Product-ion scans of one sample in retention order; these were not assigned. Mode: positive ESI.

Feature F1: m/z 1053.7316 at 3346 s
m/e,int
149.0233,999
150.0266,78
167.0339,77
383.1401,47
439.2029,178
440.2064,51
495.2654,326
496.2688,120
551.3289,38

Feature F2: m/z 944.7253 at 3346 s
m/e,int
383.1404,140
384.1430,32
439.2031,518
440.2064,147
495.2657,999
496.2691,317
497.2727,44
551.3286,113
552.3316,41

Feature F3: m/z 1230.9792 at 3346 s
m/e,int
95.0861,43
252.2684,248
253.2720,40
264.2684,999
265.2718,181
266.2840,238
278.2840,906
279.2875,172
282.2788,99
296.2946,85
439.2030,114
495.2656,308
496.2692,96
551.3287,77

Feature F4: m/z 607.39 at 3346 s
m/e,int
133.0862,63
157.1223,218
175.1328,570
176.1361,55
233.1745,182
327.0785,78
383.1408,228
384.1426,68
439.2035,619
440.2058,215
495.2659,999
496.2696,360
497.2721,52
551.3306,56

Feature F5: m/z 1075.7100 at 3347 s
m/e,int
413.2659,144
414.2690,35
439.2030,57
495.2657,264
496.2690,133
497.2718,55
551.3284,131
552.3318,88
553.3347,45
607.3909,35
685.4354,999
686.4382,460
687.4402,78

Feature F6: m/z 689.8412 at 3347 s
m/e,int
149.0233,122
157.1222,154
175.1329,363
184.0733,245
233.1741,151
439.2031,175
495.2659,999
549.4874,105
551.3287,484
551.5035,798
607.3912,117
647.4223,201
648.4222,84
687.4406,801

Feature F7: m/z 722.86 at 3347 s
m/e,int
383.1400,31
439.2029,217
440.2061,56
495.2657,999
496.2685,298
551.3284,398
552.3314,144
607.3911,75
608.3937,31

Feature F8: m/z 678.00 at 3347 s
m/e,int
439.2032,160
495.2657,999
551.3286,547
607.3912,134

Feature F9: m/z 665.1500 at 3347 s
m/e,int
327.0775,43
383.1405,97
384.1427,31
439.2030,391
440.2061,149
495.2657,999
496.2689,431
497.2715,99
551.3288,166
552.3322,79

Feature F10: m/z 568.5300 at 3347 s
m/e,int
157.1223,57
175.1330,99
227.2004,175
252.2684,271
264.2684,999
265.2718,206
266.2839,263
267.2874,58
278.2839,913
279.2874,209
282.2790,117
296.2944,98
311.2579,72
313.2733,115

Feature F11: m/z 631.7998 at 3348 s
m/e,int
149.0234,143
157.1223,430
159.1379,93
175.1329,999
176.1363,74
227.2007,174
228.2037,91
233.1748,420
291.2156,74
389.2499,68
413.2638,113
447.2908,72
563.3754,91
621.4169,75

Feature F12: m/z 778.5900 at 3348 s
m/e,int
175.1330,85
184.0733,771
185.0768,61
439.2028,251
440.2058,71
495.2655,999
496.2689,351
497.2722,55
551.3285,446
552.3318,159
591.5345,53
607.3909,97
685.4349,147
686.4380,108

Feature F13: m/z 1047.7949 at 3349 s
m/e,int
383.1403,118
439.2027,470
440.2061,125
495.2654,999
496.2686,320
497.2720,38
551.3282,145
552.3315,53

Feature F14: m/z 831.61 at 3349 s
m/e,int
175.1329,130
184.0733,80
439.2030,205
495.2656,999
496.2689,411
497.2719,91
551.3284,689
552.3316,366
553.3354,85
607.3911,260
608.3950,162
647.4211,85
685.4349,538
686.4387,142

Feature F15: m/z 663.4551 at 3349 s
m/e,int
57.0708,137
59.0499,45
327.0771,132
383.1404,433
384.1439,88
439.2029,999
440.2060,266
441.2088,35
495.2657,920
496.2693,325
497.2720,61
551.3275,42

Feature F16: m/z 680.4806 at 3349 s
m/e,int
57.0708,50
383.1401,130
439.2031,537
440.2064,159
495.2656,999
496.2687,333
497.2720,44
551.3273,97
552.3322,41

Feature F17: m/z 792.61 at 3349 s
m/e,int
175.1328,191
184.0733,402
233.1748,103
283.2620,87
327.0774,92
439.2036,267
495.2656,999
496.2673,242
551.3282,420
552.3300,108
607.3887,122
685.4354,603
686.4382,347
687.4455,84

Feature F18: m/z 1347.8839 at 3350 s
m/e,int
439.2028,48
440.2063,61
446.3836,136
447.3868,46
495.2657,103
496.2689,174
497.2718,119
498.2746,43
552.3318,46
553.3344,41
684.6144,40
685.4349,999
686.4380,531
687.4408,123

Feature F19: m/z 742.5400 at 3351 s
m/e,int
157.1223,91
175.1329,212
184.0733,999
233.1744,91
299.0616,125
439.2022,106
495.2656,376
496.2690,159
551.3279,175
552.3323,83
647.4221,157
648.4269,87
682.4279,84
682.9277,72

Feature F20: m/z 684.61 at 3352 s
m/e,int
432.3668,106
440.2062,161
441.2094,152
446.3838,688
447.3876,222
460.4011,113
495.2656,157
496.2689,655
497.2722,999
498.2743,205
552.3323,225
553.3354,524
609.3973,115
684.6137,432

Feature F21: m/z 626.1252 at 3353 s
m/e,int
147.1172,74
149.0233,440
157.1223,445
159.1379,97
175.1329,950
227.2005,999
233.1745,357
277.2159,201
294.2784,175
309.2252,74
313.2735,85
327.2883,76
455.1976,81
456.2006,85

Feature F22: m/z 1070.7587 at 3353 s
m/e,int
383.1403,63
439.2029,327
440.2061,93
495.2655,999
496.2687,320
497.2723,34
551.3284,264
552.3312,100
607.3906,33

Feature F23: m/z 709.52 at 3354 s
m/e,int
157.1224,277
175.1329,692
233.1746,313
236.1492,830
442.3521,310
454.3522,269
460.3629,796
468.3682,359
472.3602,719
474.3786,467
486.3787,999
495.2657,591
496.2692,330
551.3285,284

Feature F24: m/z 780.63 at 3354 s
m/e,int
175.1329,78
178.1075,47
184.0734,302
233.1745,29
439.2031,101
440.2051,31
495.2657,444
496.2690,151
498.3786,62
551.3284,223
552.3317,81
607.3922,55
608.3950,21
780.6346,999

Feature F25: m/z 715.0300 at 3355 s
m/e,int
149.0234,330
157.1224,259
175.1330,627
191.1432,269
227.2005,389
233.1746,311
236.1492,823
456.3681,448
474.3786,995
475.3816,480
488.3940,503
489.3972,324
575.5037,594
712.6061,999

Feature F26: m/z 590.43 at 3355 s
m/e,int
175.1330,999
176.1362,102
233.1746,384
251.1849,69
301.1411,77
309.2275,73
310.3104,127
367.2685,59
413.2660,316
414.2702,118
495.2679,81
563.3757,71
572.5405,75
574.5560,194

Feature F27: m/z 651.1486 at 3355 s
m/e,int
149.0233,108
157.1224,398
173.1172,71
175.1330,999
176.1365,117
223.0636,173
225.0426,115
233.1746,370
291.2163,92
299.0600,75
327.0771,109
453.2195,114
495.2622,70
621.4169,67

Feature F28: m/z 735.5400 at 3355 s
m/e,int
175.1331,56
184.0734,999
185.0770,106
439.2028,53
495.2660,239
496.2695,68
551.3287,104
552.3322,32

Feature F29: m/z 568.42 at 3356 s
m/e,int
157.1225,67
175.1330,121
227.2005,171
252.2686,265
253.2718,57
264.2685,999
265.2721,225
266.2841,249
278.2841,941
279.2876,191
282.2791,116
285.2422,64
296.2947,91
313.2734,82

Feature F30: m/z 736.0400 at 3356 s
m/e,int
157.1224,32
175.1330,70
184.0734,999
185.0770,111
439.2029,54
495.2655,317
496.2692,95
551.3287,133
552.3303,53

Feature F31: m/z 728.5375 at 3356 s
m/e,int
157.1223,247
175.1329,654
184.0734,399
233.1746,317
236.1491,706
311.2578,658
313.2734,999
456.3679,312
470.3837,372
474.3787,605
475.3822,303
488.3942,979
489.3978,464
726.6233,995

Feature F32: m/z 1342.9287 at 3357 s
m/e,int
383.1403,62
439.2029,293
440.2064,71
495.2657,999
496.2688,287
551.3284,301
552.3317,105
607.3909,52

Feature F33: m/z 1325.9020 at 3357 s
m/e,int
327.0777,30
383.1405,140
439.2031,503
440.2065,125
495.2658,999
496.2690,286
497.2719,33
551.3286,132
552.3319,51

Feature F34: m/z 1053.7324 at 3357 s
m/e,int
149.0234,999
150.0267,81
167.0340,83
383.1407,48
439.2031,178
440.2068,53
495.2658,353
496.2691,142
551.3289,45

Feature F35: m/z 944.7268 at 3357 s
m/e,int
383.1401,128
384.1435,32
439.2031,535
440.2064,155
495.2658,999
496.2691,347
497.2725,47
551.3287,124
552.3326,42

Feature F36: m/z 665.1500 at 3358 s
m/e,int
327.0769,35
383.1400,90
439.2030,412
440.2062,142
495.2657,999
496.2691,427
497.2719,95
551.3281,143
552.3320,90

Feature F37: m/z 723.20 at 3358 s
m/e,int
175.1329,51
184.0734,85
236.1492,45
290.2840,63
297.2574,48
439.2031,218
440.2066,54
474.3787,72
486.3793,70
495.2658,999
496.2691,323
551.3286,432
552.3322,151
607.3910,82

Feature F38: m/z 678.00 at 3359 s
m/e,int
439.2032,150
495.2657,999
551.3286,558
607.3911,133

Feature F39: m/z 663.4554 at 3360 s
m/e,int
57.0344,40
57.0708,126
59.0500,245
173.1325,63
327.0775,111
383.1405,483
384.1443,110
439.2032,999
440.2064,318
441.2094,33
495.2657,935
496.2693,350
497.2751,51
551.3279,39

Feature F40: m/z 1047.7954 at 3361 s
m/e,int
383.1404,116
439.2031,452
440.2063,118
495.2657,999
496.2689,309
497.2719,34
551.3285,145
552.3317,51

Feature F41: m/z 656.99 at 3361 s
m/e,int
149.0234,90
157.1223,394
159.1375,98
175.1330,999
176.1364,89
227.2005,603
233.1747,394
291.2161,86
367.2679,88
389.2509,85
447.2932,110
505.3359,114
563.3786,132
621.4169,118

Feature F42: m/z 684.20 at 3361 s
m/e,int
225.0428,59
239.0948,61
359.0281,238
360.0282,71
439.2022,55
440.2065,100
446.3837,999
447.3872,279
460.4008,180
495.2659,187
496.2690,475
497.2722,272
552.3318,224
553.3349,133

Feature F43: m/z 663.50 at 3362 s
m/e,int
173.1325,31
383.1404,74
439.2029,357
440.2065,106
495.2657,999
496.2689,360
497.2719,55
551.3285,178
552.3314,83

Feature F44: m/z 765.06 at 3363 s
m/e,int
175.1330,109
184.0734,999
185.0769,111
186.0778,39
233.1746,37
495.2658,45
763.5529,37

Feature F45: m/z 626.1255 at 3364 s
m/e,int
133.0861,52
149.0234,412
157.1223,314
159.1375,63
167.0340,74
175.1330,750
176.1369,56
227.2005,999
233.1746,260
277.2159,140
291.2161,62
294.2794,218
309.2267,57
621.4178,59

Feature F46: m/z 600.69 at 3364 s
m/e,int
175.1330,999
176.1364,101
219.1741,63
233.1746,398
234.1783,64
291.2163,87
299.2585,64
301.1410,65
311.2937,92
389.2513,164
413.2660,210
447.2933,200
505.3327,157
563.3752,147

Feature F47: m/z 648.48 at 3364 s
m/e,int
233.1747,814
234.1775,90
251.1855,73
291.2170,234
309.2274,85
349.2610,91
363.2509,69
367.2667,78
431.3447,78
465.3303,286
488.6878,63
505.3354,72
535.2972,100
646.4893,999

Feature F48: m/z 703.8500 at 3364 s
m/e,int
149.0233,135
151.1481,70
157.1222,150
168.0785,107
175.1330,428
177.1639,75
184.0733,107
227.2004,93
233.1745,152
282.2794,83
297.2570,245
363.2892,88
563.5028,999
564.5057,473

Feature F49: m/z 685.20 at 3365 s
m/e,int
149.0448,64
225.0427,100
239.0948,113
285.0095,107
299.0615,85
355.0698,90
359.0281,459
360.0286,168
361.0260,107
446.3837,999
447.3873,313
460.4000,218
461.4034,67
497.2719,65

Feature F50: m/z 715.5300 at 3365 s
m/e,int
149.0234,268
175.1330,319
227.2005,257
236.1491,519
237.1526,155
456.3671,153
457.3718,205
461.3661,172
471.3877,163
474.3784,332
475.3817,457
488.3943,268
489.3974,378
713.6114,999

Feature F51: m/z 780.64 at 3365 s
m/e,int
175.1330,24
178.1073,51
184.0734,127
233.1740,12
495.2671,22
496.2739,8
498.3790,70
499.3812,21
516.3907,27
517.3940,9
551.3279,11
780.6346,999

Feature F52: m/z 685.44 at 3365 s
m/e,int
149.0449,82
225.0429,133
239.0947,133
285.0093,145
299.0615,99
355.0697,113
359.0281,538
360.0287,198
361.0267,121
446.3839,999
447.3873,319
460.4010,214
461.4036,76
685.4410,625

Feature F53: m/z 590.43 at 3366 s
m/e,int
175.1330,999
176.1367,97
233.1746,343
234.1778,59
278.2839,75
290.2834,167
301.1404,58
310.3107,115
313.2733,71
367.2665,66
413.2667,361
414.2684,134
574.5568,184
588.4658,73

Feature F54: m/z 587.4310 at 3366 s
m/e,int
149.0234,130
157.1224,487
174.0719,90
175.1330,999
176.1367,110
227.2005,324
228.2043,256
233.1740,289
239.1061,110
279.2877,120
280.2903,124
301.1407,123
413.2663,431
585.4495,126

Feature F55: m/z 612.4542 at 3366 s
m/e,int
149.0235,130
157.1224,392
175.1330,999
227.2005,681
233.1746,380
239.0944,167
280.2635,169
285.0092,320
286.0092,137
287.0063,111
299.0612,202
355.0697,301
356.0701,178
357.0670,124

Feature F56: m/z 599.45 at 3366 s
m/e,int
133.0860,85
149.0235,164
157.1224,407
159.1382,104
175.1330,999
176.1363,92
227.1999,100
233.1748,347
311.2939,106
389.2502,95
413.2641,129
447.2940,101
505.3328,145
563.3757,88

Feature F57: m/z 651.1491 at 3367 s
m/e,int
149.0233,94
157.1223,436
159.1380,90
175.1329,999
176.1363,82
223.0637,145
225.0424,113
233.1747,401
283.2617,119
291.2155,98
299.0615,80
327.0776,66
359.0292,139
453.2199,87

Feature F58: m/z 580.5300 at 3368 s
m/e,int
264.2686,73
266.2841,251
278.2841,999
290.2841,211
291.2874,50
296.2947,106

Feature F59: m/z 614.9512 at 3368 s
m/e,int
175.1330,668
176.1362,72
219.1743,999
220.1781,123
227.2001,234
233.1743,255
291.2163,66
313.2734,95
334.0961,71
350.1281,382
351.1283,146
357.0665,53
368.1375,67
413.2639,58

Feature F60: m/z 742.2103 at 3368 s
m/e,int
157.1224,127
175.1330,382
184.0734,999
225.0433,67
233.1743,137
239.0945,65
259.2419,103
285.0100,66
297.2577,128
299.0616,232
300.0625,67
359.0282,120
363.2887,106
413.2660,159

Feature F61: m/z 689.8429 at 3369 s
m/e,int
149.0235,999
150.0266,102
157.1224,329
167.0340,137
175.1331,782
184.0735,309
233.1747,334
359.0276,108
360.0288,163
361.0262,401
362.0268,200
363.0246,199
413.2659,166
551.5038,736

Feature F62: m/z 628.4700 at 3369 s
m/e,int
149.0234,417
157.1224,234
167.0336,70
175.1330,558
176.1367,33
227.2004,999
228.2046,151
233.1749,183
294.2790,149
313.2734,62
389.2509,38
413.2648,32
447.2883,33
621.4148,34

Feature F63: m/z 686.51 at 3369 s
m/e,int
149.0447,115
167.0553,99
225.0428,212
239.0948,187
285.0091,200
299.0613,128
355.0692,151
359.0281,699
360.0287,321
361.0260,264
446.3837,999
447.3869,366
460.4005,266
684.6133,544

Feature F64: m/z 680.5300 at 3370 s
m/e,int
173.1325,120
261.2574,52
357.2422,37
363.2889,45
439.2032,178
440.2065,48
495.2659,999
496.2691,349
497.2728,54
551.3287,480
552.3318,218
607.3917,102
608.3940,43

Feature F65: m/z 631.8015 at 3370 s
m/e,int
133.0860,91
149.0233,260
157.1222,438
159.1378,86
175.1329,999
176.1361,95
227.2005,93
233.1745,421
234.1779,69
291.2130,69
413.2666,116
447.2933,79
505.3322,72
621.4193,68

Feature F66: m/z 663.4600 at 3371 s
m/e,int
173.1326,112
261.2579,35
363.2888,40
383.1411,67
439.2032,385
440.2071,115
495.2658,999
496.2691,366
497.2716,63
551.3286,195
552.3328,77

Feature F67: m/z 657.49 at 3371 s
m/e,int
157.1224,490
159.1380,102
175.1330,999
176.1365,129
227.2006,559
228.2043,101
233.1747,457
291.2172,93
309.2277,85
389.2505,114
447.2936,140
505.3340,141
563.3751,151
621.4169,126

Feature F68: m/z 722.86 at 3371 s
m/e,int
162.1125,125
175.1330,211
184.0734,999
236.1491,122
278.2840,179
290.2841,139
297.2574,213
439.2032,172
474.3784,149
486.3791,165
495.2658,851
496.2690,252
551.3287,383
552.3322,124

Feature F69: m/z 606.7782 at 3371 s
m/e,int
133.0859,108
149.0235,146
157.1224,428
175.1330,999
176.1366,107
219.1742,88
233.1747,354
294.2783,111
313.2734,111
335.1519,97
439.1478,136
495.2058,127
495.2714,93
604.5267,282

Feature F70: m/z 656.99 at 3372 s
m/e,int
149.0234,101
157.1222,474
159.1380,108
175.1329,999
176.1363,116
227.2004,489
233.1745,451
251.1854,70
291.2164,107
367.2690,69
447.2917,83
505.3347,107
563.3773,90
621.4134,77

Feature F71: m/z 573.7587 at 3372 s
m/e,int
133.0860,105
149.0234,127
157.1224,446
159.1380,94
175.1329,999
233.1745,369
299.2577,267
300.2611,100
313.2735,273
314.2769,93
413.2672,342
426.7987,128
447.2923,108
505.3365,102

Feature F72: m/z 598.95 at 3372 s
m/e,int
133.0861,82
149.0233,222
157.1222,458
159.1378,101
175.1329,999
176.1364,110
227.2001,112
233.1746,393
255.2323,86
292.2991,103
413.2662,107
447.2916,103
505.3354,105
563.3777,103

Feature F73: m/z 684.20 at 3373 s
m/e,int
149.0449,125
225.0429,246
239.0948,229
285.0095,219
299.0619,165
355.0698,222
359.0281,962
360.0290,289
361.0259,132
446.3839,999
447.3872,279
460.4002,300
496.2693,195
497.2729,107

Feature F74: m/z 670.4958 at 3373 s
m/e,int
149.0233,999
149.0435,179
167.0551,188
175.1328,392
225.0427,226
227.2004,391
233.1747,176
285.0089,196
359.0279,656
360.0283,514
361.0257,661
362.0266,173
446.3835,528
460.3985,174

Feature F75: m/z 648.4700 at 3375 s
m/e,int
233.1745,999
234.1787,142
251.1850,192
259.2425,143
278.2847,89
291.2159,214
309.2270,241
363.2509,146
367.2698,117
413.2687,112
431.3437,128
465.3304,116
563.3781,98
646.4913,890

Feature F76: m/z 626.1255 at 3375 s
m/e,int
149.0234,338
157.1223,415
159.1376,67
175.1328,799
176.1360,67
227.2004,999
233.1745,253
277.2154,177
280.2633,60
291.2158,77
294.2786,264
295.2261,60
355.3193,72
513.3451,70

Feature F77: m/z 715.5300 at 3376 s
m/e,int
149.0234,290
175.1329,279
227.2005,227
236.1491,580
237.1525,182
443.3564,145
460.3622,170
461.3655,234
471.3874,205
474.3793,230
475.3821,300
488.3946,357
489.3977,527
713.6115,999

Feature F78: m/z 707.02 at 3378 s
m/e,int
149.0233,112
157.1223,185
159.1378,44
175.1330,382
184.0734,999
185.0771,47
191.1429,48
233.1745,167
297.2579,69
363.2894,56
563.5032,152
564.5063,141
565.5181,342
566.5217,145

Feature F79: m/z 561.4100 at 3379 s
m/e,int
157.1223,230
171.0987,108
173.0786,175
175.1329,570
233.1741,224
282.2805,119
290.2839,237
299.2580,285
300.2610,335
301.1406,207
314.2774,108
413.2658,999
524.4755,696
525.4783,186

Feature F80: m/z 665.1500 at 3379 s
m/e,int
149.0447,34
173.1325,102
225.0428,44
285.0099,54
359.0281,233
363.2885,42
383.1405,88
439.2029,407
440.2064,148
495.2657,999
496.2689,436
497.2723,96
551.3280,154
552.3323,86

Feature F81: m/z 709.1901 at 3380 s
m/e,int
149.0233,153
157.1223,379
162.1124,134
175.1329,999
184.0733,486
233.1745,445
236.1492,266
446.3839,206
460.3585,222
472.3974,300
474.3781,135
486.3787,360
566.5225,183
606.5827,359

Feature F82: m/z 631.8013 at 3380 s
m/e,int
133.0861,86
149.0234,292
157.1223,437
159.1377,87
175.1329,999
176.1363,122
227.2003,91
228.2039,80
233.1747,377
285.2422,103
291.2150,69
413.2637,100
447.2931,74
505.3342,78

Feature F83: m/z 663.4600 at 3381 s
m/e,int
173.1325,93
261.2576,30
363.2891,33
383.1403,79
439.2029,355
440.2060,108
495.2657,999
496.2690,357
497.2724,61
551.3286,188
552.3317,70

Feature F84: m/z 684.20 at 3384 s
m/e,int
149.0448,83
225.0428,137
239.0947,148
285.0096,141
299.0615,107
355.0697,135
359.0281,611
360.0288,191
361.0258,82
446.3839,645
447.3875,190
460.3999,999
461.4029,277
496.2689,92

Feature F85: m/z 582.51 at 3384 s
m/e,int
227.2005,54
266.2840,274
267.2873,59
278.2840,999
279.2874,215
296.2945,109
299.2579,55

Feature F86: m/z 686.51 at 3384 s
m/e,int
149.0447,88
225.0427,161
239.0948,138
285.0092,136
299.0615,115
355.0695,108
359.0280,544
360.0284,244
361.0257,182
446.3836,626
447.3875,211
460.3994,999
461.4029,390
684.6132,632

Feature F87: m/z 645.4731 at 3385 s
m/e,int
135.1168,172
149.0233,459
157.1222,474
173.1325,518
175.1329,999
176.1361,104
233.1750,430
251.1851,104
259.2415,219
361.2732,117
363.2489,112
389.2605,127
535.2427,115
563.3763,125

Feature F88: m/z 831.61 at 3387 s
m/e,int
175.1330,999
184.0734,582
225.0427,138
233.1745,443
278.2843,173
285.0092,235
299.0618,340
355.0703,252
359.0288,301
413.2653,336
441.2974,166
495.2659,301
551.3267,222
552.3322,139

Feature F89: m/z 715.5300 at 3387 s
m/e,int
149.0233,185
175.1329,161
227.2002,147
236.1491,548
237.1525,189
443.3553,166
460.3626,204
461.3661,290
471.3871,262
475.3823,190
488.3941,419
489.3976,653
490.4002,161
713.6116,999

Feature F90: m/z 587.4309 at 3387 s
m/e,int
149.0231,178
157.1226,462
175.1329,999
176.1361,130
225.0424,171
227.2002,264
228.2043,183
233.1742,275
279.2865,138
299.2571,152
301.1405,144
313.2739,145
413.2660,608
527.3915,168

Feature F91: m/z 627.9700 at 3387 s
m/e,int
149.0233,486
157.1222,257
167.0339,42
175.1329,489
176.1358,66
227.2004,999
228.2046,146
233.1749,193
277.2162,77
294.2786,228
355.0699,41
389.2480,40
413.2659,65
505.3335,80

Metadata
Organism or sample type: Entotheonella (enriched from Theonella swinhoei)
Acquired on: Q Exactive
Preparation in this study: Whole sponge extracts and extracts of Entotheonella-enriched cell fractions from differential centrifugation; UPLC-MS/MS or nanoLC-MS/MS on a Q Exactive.
Project: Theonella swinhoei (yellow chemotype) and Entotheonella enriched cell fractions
